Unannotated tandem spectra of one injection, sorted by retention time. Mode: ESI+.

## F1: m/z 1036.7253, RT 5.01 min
527.6269:100
528.6293:78
531.6027:68
526.6221:47
532.1038:40
529.6324:32
532.6038:25
533.1042:10
533.6022:8
531.1013:7
530.6273:5
534.1021:4
536.1047:4
440.4855:3
535.1026:3
535.6060:3
783.4138:2
440.9876:2
441.4859:2
374.4423:2

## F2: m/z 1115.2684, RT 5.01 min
526.6211:100
527.6238:51
611.6498:33
548.6166:22
612.6509:21
528.6260:9
613.6504:9
542.5908:8
363.3450:7
607.6345:7
432.4947:6
405.3992:6
432.3995:5
550.6189:5
610.6575:5
523.6176:5
606.6296:5
584.5869:5
257.2073:5
503.5161:5
366.3834:5
525.1327:5
614.1727:5
568.5794:5
605.6166:5
1093.8447:5
536.6137:5
560.5746:5
221.2809:4
566.5746:4
526.5519:4
585.5933:4
500.5377:4
549.5522:4
549.6782:4
561.6070:4

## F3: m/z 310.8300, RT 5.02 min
289.8217:100
280.8110:78
121.1318:51
290.3234:34
281.3137:34
240.2368:32
271.8027:30
258.2582:19
272.3023:18
280.9623:14
296.2931:13
288.8057:10
292.3246:10
290.8278:9
184.1331:9
301.3426:8
280.9293:8
310.8330:8
276.2757:8
247.2366:6
122.1411:6
292.8340:6
259.2662:6
140.1154:6
229.2132:6
250.7693:6
281.8944:5
75.9011:5
302.3406:5
201.1694:5
212.8433:5
226.2312:5
280.9019:5
285.3093:5
286.3186:5
212.1645:5

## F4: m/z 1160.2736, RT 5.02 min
526.6216:100
656.6534:31
610.6201:27
527.6213:20
611.6181:10
564.5884:9
657.6561:8
612.6254:8
662.6743:8
1115.2361:7
1160.2706:6
428.3930:6
654.6099:6
1068.2212:6
654.7186:5
616.6365:5
1114.2468:4
558.5689:4
440.4814:4
542.5925:4
663.6768:4
557.5303:4
562.6039:3
374.4635:3
794.7892:3
354.2420:3
432.9998:3
1069.2015:3
368.2549:3
523.6016:3
662.5940:3
582.6093:3
520.5823:3
429.3922:3
560.6248:3
588.6274:3

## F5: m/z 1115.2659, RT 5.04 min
526.6225:100
611.6450:32
548.6152:18
527.6271:16
549.6240:16
542.6066:14
612.6494:13
366.3797:8
528.6212:8
610.6193:7
406.8711:7
613.6635:6
616.6505:6
544.6230:5
610.1698:5
589.6165:5
614.6716:5
548.0791:5
544.0938:5
794.4003:5
543.0823:5
609.6345:5
623.6335:5
363.3602:5
590.6317:5
523.6158:4
524.6175:4
526.5565:4
550.6352:4
605.6287:4
277.3289:4
611.0770:4
289.3403:4
529.6418:4
606.6467:4
416.4156:4

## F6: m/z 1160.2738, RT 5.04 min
526.6198:100
656.6491:32
610.6207:30
527.6256:28
611.6222:14
428.3841:12
474.4201:10
657.6559:10
548.6212:8
564.5875:8
558.5693:7
1068.2301:7
662.6707:7
1115.2480:6
528.6287:6
479.4475:5
509.4592:5
1114.2484:5
366.2527:4
543.6714:4
611.7487:4
658.6309:4
1158.2390:4
472.4404:4
658.1909:4
663.6035:4
560.6098:4
583.6447:4
407.4051:4
526.2780:4
586.6292:4
561.6212:4
562.6053:4
660.6758:4
652.6936:4
406.4096:3

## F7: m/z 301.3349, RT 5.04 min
288.8019:100
121.1322:59
280.8141:53
289.8206:40
289.3051:32
279.7908:24
290.3201:22
258.2554:21
185.1380:21
281.3105:16
296.2996:15
161.1492:12
272.3029:11
288.3146:11
156.1165:11
291.3081:9
197.1454:9
154.1471:9
174.0856:8
283.9295:8
287.8028:8
122.1387:8
272.8119:8
280.2842:8
276.2611:8
282.2052:8
287.9136:8
288.2243:8
170.1175:8
187.1781:8
280.9663:8
290.8246:8
184.1655:7
237.2208:7
283.7987:7
160.1202:7

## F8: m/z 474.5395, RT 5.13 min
474.5425:100
344.4119:33
133.0648:12
257.7661:12
458.4600:12
446.5372:11
248.2922:10
284.1676:10
335.3721:10
401.4661:10
412.0657:10
218.2365:10
360.4187:10
394.0484:9
472.4951:9
471.5702:9
240.2248:9
221.2632:9
359.3819:9
472.5717:9
357.3425:9
403.4263:9
461.3809:9
187.0257:8
279.3475:8
433.3725:8
458.5497:8
287.1408:8
360.3810:8
390.4029:8
410.3950:8
410.4676:8
173.2254:8
351.4273:8
169.0472:8
373.4360:8

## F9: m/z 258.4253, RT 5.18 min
237.7544:100
201.1882:88
256.2985:84
141.1496:82
151.1943:81
118.1614:75
131.0592:70
143.1592:70
195.2487:65
197.2392:65
182.0624:63
233.2288:63
239.2788:63
129.0146:61

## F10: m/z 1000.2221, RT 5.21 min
526.6260:100
496.5955:74
527.6262:40
497.6074:24
528.6348:12
498.5977:9
728.2687:8
499.6031:8
460.5563:8
149.1057:6
271.1207:6
885.8911:6
422.3943:6
502.5476:6
570.1992:6
960.5326:6
431.1342:6
614.5575:6
251.2643:6
351.3825:6
937.5496:6
399.1012:6
663.6599:5

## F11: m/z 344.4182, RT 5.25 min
134.1726:100
344.4159:41
164.1984:12
119.1394:9
135.1761:9
161.1694:8
120.1425:7
221.1093:6
281.3000:6
271.7992:6
127.9049:6
137.1683:6
160.1740:6
159.2049:5
163.1588:5
133.1612:5
219.2372:5
118.1311:5
306.2795:5
314.3244:5
135.1193:5
173.1155:5
241.2530:5
178.0756:5
288.2176:5
262.8712:4
316.8131:4
328.4006:4
303.3541:4
299.3537:4
317.0186:4
190.2316:4
255.1497:4
303.0284:4
316.8663:4
217.1443:4

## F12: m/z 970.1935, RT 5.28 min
496.5989:100
497.5980:54
498.6000:16
526.6235:12
490.5219:9
227.0821:9
499.5987:7
332.1147:7
735.2129:7
771.8873:7
496.6762:7
727.5063:6
767.1287:6
523.3603:6
496.9512:6
454.2998:6
914.6282:6
475.5035:6
905.6469:6
967.0627:6
527.6251:5

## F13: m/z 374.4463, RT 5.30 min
164.1992:100
374.4447:22
165.2045:16
149.1655:8
335.3685:4
121.1318:4
281.3148:4
317.3943:4
134.1420:4
106.1262:3
123.1538:3
187.2190:3
117.1210:3
162.1832:3
287.2386:3
190.1891:3
191.0064:3
149.1032:3
222.1195:3
132.1596:3
313.2387:3
68.8783:3
291.3239:3
101.9230:3
187.1427:3
191.1997:3
133.1670:3
305.2808:3
313.3479:3
219.2225:3
346.2535:3
167.2100:3
75.9185:2
150.1792:2
251.2738:2
362.1966:2

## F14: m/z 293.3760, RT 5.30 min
281.3210:100
280.8105:92
290.3257:91
289.8209:90
291.3545:70
282.0782:61
274.8193:57
107.1475:56
158.2071:55
219.2401:54
214.2509:51
289.7805:51
255.7222:50
266.7345:49
224.2034:48
256.2348:48
140.1819:45
258.2605:44
265.7993:44
227.0851:43
121.1326:42
286.7060:41
123.0059:38
186.1531:37
249.2558:37
258.2168:37
139.1213:36
223.2331:36
240.1754:35
177.1579:34
230.8824:34

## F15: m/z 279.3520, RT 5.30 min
274.8058:100
275.3113:90
265.7984:85
257.2871:81
140.1183:66
163.1664:64
221.2780:64
256.7958:64
210.2355:62
267.2287:58
111.1496:55
115.0157:55
241.2468:55
257.1020:55
190.1603:52
179.1873:51
196.0260:51
121.1326:50
165.9950:49
208.1460:49
239.2480:49
270.1187:49
275.7934:49
258.2296:48
268.8088:48
165.0605:46
203.2569:45
271.8025:45
174.0856:44
219.1960:44

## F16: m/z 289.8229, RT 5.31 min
280.8130:100
121.1327:94
271.7979:63
289.8266:55
271.9862:47
240.2330:44
204.2056:43
260.1134:42
161.0886:38
280.9330:38
161.1897:35
281.3150:35
287.3432:34
123.1516:32
199.1554:32
287.3061:32
158.2073:31
161.1510:31
211.1946:30
277.1666:30
288.3156:30
252.2621:30
207.0993:28
272.3014:28
244.2543:27
240.7525:26
288.2919:26
141.1496:25

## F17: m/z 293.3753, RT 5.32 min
280.8184:100
289.8187:49
290.3250:44
281.3166:40
149.1081:30
276.2794:25
241.7447:21
121.1310:20
271.8015:20
249.0108:19
154.1451:18
187.1918:17
205.2506:17
139.9699:17
290.8350:17
161.1164:16
159.2024:15
158.2056:15
233.2165:15
272.3096:15
274.8020:15
291.2322:15
139.0462:14
140.9345:14
186.1477:14
208.0225:14
260.2578:14
172.1611:14
137.0960:13
275.8033:13
150.1060:13
230.0787:13
271.2614:13

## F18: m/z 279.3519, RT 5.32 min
279.3513:100
274.8111:12
129.9021:6
138.1138:6
159.2049:6
274.2917:5
266.8222:5
133.1750:5
266.3056:5
106.0975:5
236.2043:4
256.7894:4
196.0253:4
203.9384:4
229.2192:4
229.2524:4
244.7272:4
214.0703:4
271.7992:4
261.2315:4
263.2779:4
121.1435:4
258.2584:4
163.0673:3
211.0240:3
256.2380:3
277.1765:3

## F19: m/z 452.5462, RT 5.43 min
452.5431:100
253.2790:47
335.3980:39
434.5320:39
183.1973:36
253.3144:36
264.3122:36
287.3230:36
397.4729:35
319.0664:34
401.4582:34
269.3115:33
321.3811:33
322.3949:32
216.2449:31
265.3096:31
266.2797:31
254.2509:31
386.9113:31
157.1576:30
278.3307:30
297.3609:30
356.4065:30
222.2441:29
349.2483:29
392.4108:29
311.3467:29
214.2596:28
274.2291:28
433.0039:28
174.1723:27
208.2200:27
217.2528:27
347.3950:27
423.4745:27

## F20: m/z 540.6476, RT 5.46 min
540.6472:100
498.7706:7
507.8032:5
536.1851:4
417.1714:4
136.1191:4
319.1837:4
309.3730:4
138.1770:4
156.1066:4
299.3641:4
279.3109:4
159.1070:4
244.0802:4
186.1884:3
223.2539:3
527.6348:3
178.1818:3
538.6440:3
140.9274:3
142.0518:3
538.5723:3
475.5339:3
537.6423:3
78.9832:3
390.4186:3
396.4369:3
409.4603:3
537.5361:3
221.2750:3
236.2655:3
312.3131:3
379.4089:3
390.4672:3
434.1974:3
501.1746:3

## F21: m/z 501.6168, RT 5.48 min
164.1986:100
374.4433:83
487.5897:28
375.4469:24
488.5942:19
165.2034:19
190.1944:13
162.1839:10
218.2395:8
501.6128:7
385.8746:7
297.1920:6
191.1927:6
379.3740:6
431.3078:6
148.1595:6
383.3846:6
133.1428:5
121.1276:5
160.1655:5
293.2257:5
133.1612:5
293.3246:5
423.2127:5
134.1367:5
386.1796:5
163.1842:5
456.4273:5
457.5462:5
472.5227:5
498.5540:5
164.0318:5
234.7325:5
369.1529:5
149.1635:4
396.4262:4

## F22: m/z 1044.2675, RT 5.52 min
526.6235:100
540.6442:88
541.6455:33
527.6281:20
542.6578:16
374.4460:12
414.4629:11
528.6313:10
271.2680:9
526.5520:8
429.0872:8
230.1693:7
542.6124:7
803.6218:6
301.3402:6
431.1508:6
326.0608:6
269.1123:6
542.7021:6
624.6577:6
967.9851:6
747.4745:5
946.8772:5

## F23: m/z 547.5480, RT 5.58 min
545.5652:100
124.1519:12
436.5257:12
545.6534:11
153.1469:11
537.6343:10
166.1448:9
509.5784:8
448.4817:8
365.1891:8
393.4824:8
136.1218:7
164.2065:7
218.1799:7
219.1598:7
135.1290:7
211.2226:7
374.4563:7
164.1831:7
220.2305:7
396.4570:7
157.2033:7
258.3063:7
137.1197:6
205.2211:6
233.2221:6
545.7676:6
121.1357:6
125.1384:6
270.2333:6
382.4348:6
545.9210:6
154.1789:6
174.1558:6
248.2355:6
403.1094:6

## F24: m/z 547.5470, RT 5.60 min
545.5672:100
509.5661:12
153.1463:9
152.1606:7
545.6557:7
248.2385:6
367.3416:6
396.4561:6
432.4605:5
135.1268:4
120.1111:4
455.0081:3
374.4530:3
270.2431:3
214.2267:3
468.9519:3
398.4696:3
512.0190:3
510.5817:3
220.2376:3
478.5229:3
534.0135:3
124.1500:3
125.1361:3
261.2507:3
406.4205:3
517.5591:3
193.1288:3
225.2469:3
248.2794:3
494.5457:3
127.0916:3
279.2713:3
288.2585:3
371.8938:3
400.4249:3

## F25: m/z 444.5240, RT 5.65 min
444.5262:100
410.3023:10
138.1770:8
401.4366:8
278.3008:8
353.9237:8
180.0702:8
242.2679:7
287.2994:7
412.0294:7
173.1757:7
242.1626:7
300.3634:7
374.3711:7
328.3069:6
358.2686:6
371.0977:6
380.1690:6
332.0567:6
424.0728:6

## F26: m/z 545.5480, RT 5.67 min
545.5485:100
509.5504:7
396.4383:5
244.3040:4
153.1413:3
152.1555:3
248.2315:3
124.1448:3
542.6522:2
135.1201:2
495.5236:2
374.4391:1
234.2205:1
507.7897:1
542.6078:1
543.6042:1
397.4411:1
326.3267:1
231.2605:1
175.1410:1
193.1103:1
170.1954:1
233.2160:1
236.2280:1
245.2885:1
401.4110:1
391.1070:1
245.2287:1
528.9796:1
248.2672:1
134.9908:1
248.1668:1
491.5361:1
511.5442:1
542.1367:1
249.2338:1

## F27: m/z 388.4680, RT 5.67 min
164.1997:100
388.4663:20
165.2008:9
367.4076:9
117.1210:7
134.1344:7
149.1030:7
385.4643:6
133.1663:6
332.3904:6
362.4272:6
105.0465:6
258.2488:6
369.3938:6
338.8139:5
360.3810:5
333.2109:5
149.1691:5
190.1823:5
132.1550:5
308.3657:5

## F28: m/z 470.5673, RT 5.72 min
470.5662:100
353.4218:27
452.5385:24
268.2740:15
295.3101:13
306.3549:13
298.3733:11
437.4919:10
243.2904:10
244.2519:9
224.2601:9
228.2201:9
453.5419:9
436.5101:9
468.0733:9
247.2836:9
269.2723:9
286.3591:9
231.2454:9
297.3669:9
409.4643:9
217.2587:8
370.4464:8
464.4852:8
186.1097:8
215.2379:8
270.3347:8
368.4497:8
253.2746:8
280.3229:8
296.3246:8
241.2777:8
160.1605:8
190.1630:8
298.3214:8
316.3458:8

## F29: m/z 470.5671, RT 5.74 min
470.5678:100
407.4962:21
285.3567:20
217.2551:18
193.2397:17
294.3479:17
281.3225:16
298.3242:16
189.2113:16
295.3114:15
222.2530:14
215.2410:14
238.8019:13
324.3625:13
282.2922:13
273.3203:12
147.1849:11
271.2964:11
160.1711:11
248.2711:11
288.3503:11
351.4135:11
214.2276:11
329.7002:11
158.1891:11
192.2351:11
205.2534:11
237.2147:11
468.5489:11
135.1319:10
254.2712:10
262.2682:10
312.3624:10
111.1475:10
241.2768:10
252.7903:9

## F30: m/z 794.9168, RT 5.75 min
794.9147:100
538.1304:25
722.8185:16
537.6332:15
540.6469:15
541.6492:13
256.2540:8
209.1866:8
473.5571:8
561.6282:8
637.6713:7
754.6736:6
712.8258:6
572.3206:6
651.5198:6
701.9545:6
385.1284:5
479.7701:5
762.8082:5
543.6194:5
562.4940:5
723.8102:5
728.5910:5
738.8273:5
747.6650:5
361.4358:5
556.6239:5
614.0150:5
621.1860:5
767.1178:5
449.1272:5
360.4448:5
751.8253:4

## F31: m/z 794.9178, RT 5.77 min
794.9172:100
722.8224:17
723.8156:6
538.1473:4
540.6387:4
566.6313:3
625.7130:3
579.6692:3
724.8132:2
541.6411:2
543.6213:2
227.0761:2
622.4961:2
344.4156:2
439.4087:2
694.8143:2
537.6371:2
289.3606:2
427.0039:2
585.4008:2
433.4264:2
538.6487:2
539.1337:2
542.0348:2
633.5823:2
652.7954:2
331.2739:2
341.3718:2
526.6251:2
542.6528:2
383.3925:2
473.5485:2
474.1116:2
500.6090:2
518.5140:2
203.1037:2

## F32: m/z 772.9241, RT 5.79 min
772.9246:100
198.2226:23
180.2026:18
367.4310:15
311.3732:12
312.3729:12
352.4177:11
215.2657:11
199.2276:10
540.6625:10
293.3549:10
480.5779:9
170.2108:9
403.4903:9
334.3998:8
349.4132:8
252.3096:8
518.6182:8
544.6390:8
449.5130:7
563.6522:7
331.3826:7
475.4905:7
298.3561:7
305.3469:7
197.2427:6
490.5653:6
744.9468:6
210.2240:6
423.2455:6
589.7132:6
333.3671:6
547.6155:6
116.1539:6
135.1573:6
258.2296:6

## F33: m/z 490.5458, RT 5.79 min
490.5446:100
360.4209:22
164.1982:21
332.4119:18
374.4461:11
426.1161:11
165.2027:9
333.4095:9
289.1000:9
406.4457:9
419.4099:9
446.5331:8
223.2599:8
414.2743:8
365.3469:8
488.5890:8
488.5142:8
156.1687:8
357.1244:7
413.4970:7
263.2456:7
287.0667:7
475.5339:7
473.5635:5

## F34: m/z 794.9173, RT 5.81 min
794.9163:100
722.8188:6
723.8187:4
543.6204:1
579.6752:1
625.7067:1
695.8013:1
540.6489:1
696.7905:1
566.6426:1
527.6485:1
679.7773:1
651.7702:1
697.8007:1
607.6911:1
402.4117:1
738.8282:1
725.8096:1

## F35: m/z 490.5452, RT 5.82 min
490.5491:100
164.1982:17
360.4207:13
165.2020:9
361.4194:7
375.4462:7
156.1140:6
304.2664:6
331.8899:5
332.4107:5
485.2297:5
277.2527:5
374.4501:5
473.5728:5
351.9162:5
271.2975:5
365.3480:5
401.3921:5
488.5498:5
297.3326:4
387.3811:4
285.2018:4
487.5907:4
292.3234:4
442.4675:4
176.2136:4
459.3741:4
367.3542:4
379.0020:4
446.5120:4
474.5487:4
140.1442:4

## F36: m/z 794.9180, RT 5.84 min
794.9166:100
722.8170:7
723.8247:4
625.7097:1
543.6282:1
494.5443:1
697.8105:1
698.8098:1
722.9601:1
580.6841:1
493.5619:1
552.6565:1
694.7967:1
769.8099:1
527.6166:1
233.2530:1
724.8344:1

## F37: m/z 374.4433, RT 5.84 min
164.1991:100
165.2039:20
149.1664:19
347.2393:10
297.3361:9
374.4475:8
135.1550:8
327.1397:8
121.1326:7
162.1832:7
190.1941:7
150.1719:6
234.2418:6
365.4116:6
118.9892:6
221.2810:6
332.3687:6
134.1505:5
191.1963:5

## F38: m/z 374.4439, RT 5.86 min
164.1944:100
346.4248:75
149.1641:12
133.1585:11
347.4254:9
372.8840:7
131.1468:7
163.1925:7
163.0603:7
372.3781:7
285.2614:7
121.1272:7
315.3930:7
148.1603:6
190.1908:6
313.1986:6
165.1971:6
167.2107:6
288.2470:6
346.6924:6
297.3006:6
301.2907:6
333.3908:6
195.1656:6
133.1347:5
154.0184:5
349.3877:5
360.3449:5
331.3918:5

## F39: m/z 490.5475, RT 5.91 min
164.1436:100
360.3026:74
365.2463:66
487.4280:60
454.3986:48

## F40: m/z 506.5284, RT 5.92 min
164.1435:100
374.3203:93
375.3190:35
165.1455:33
346.3182:31
487.4243:28
488.4383:27
347.3310:20
135.1166:19
376.3228:15
207.0671:13
162.1373:13
121.0876:12
132.1130:12
274.1964:12
190.1255:11
133.1234:10
392.3816:10
358.2726:10
359.4336:10
323.9250:9
349.2539:9
433.3266:9
367.7459:9
373.3723:9
383.2483:9
127.1385:9
476.3119:8
329.3693:8
486.0271:8
503.4859:8
193.0874:8
292.9741:8
489.4390:8
228.9737:8
149.1140:8

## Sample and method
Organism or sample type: Cyanobacteria
MS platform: maXis
Study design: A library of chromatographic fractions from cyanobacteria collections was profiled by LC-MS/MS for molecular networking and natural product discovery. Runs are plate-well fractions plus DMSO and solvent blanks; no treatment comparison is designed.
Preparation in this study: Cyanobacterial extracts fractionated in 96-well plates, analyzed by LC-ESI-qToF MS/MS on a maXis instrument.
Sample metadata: method: LC-ESI-qToF MS/MS, maXis
Study: Cyanobacteria
MassIVE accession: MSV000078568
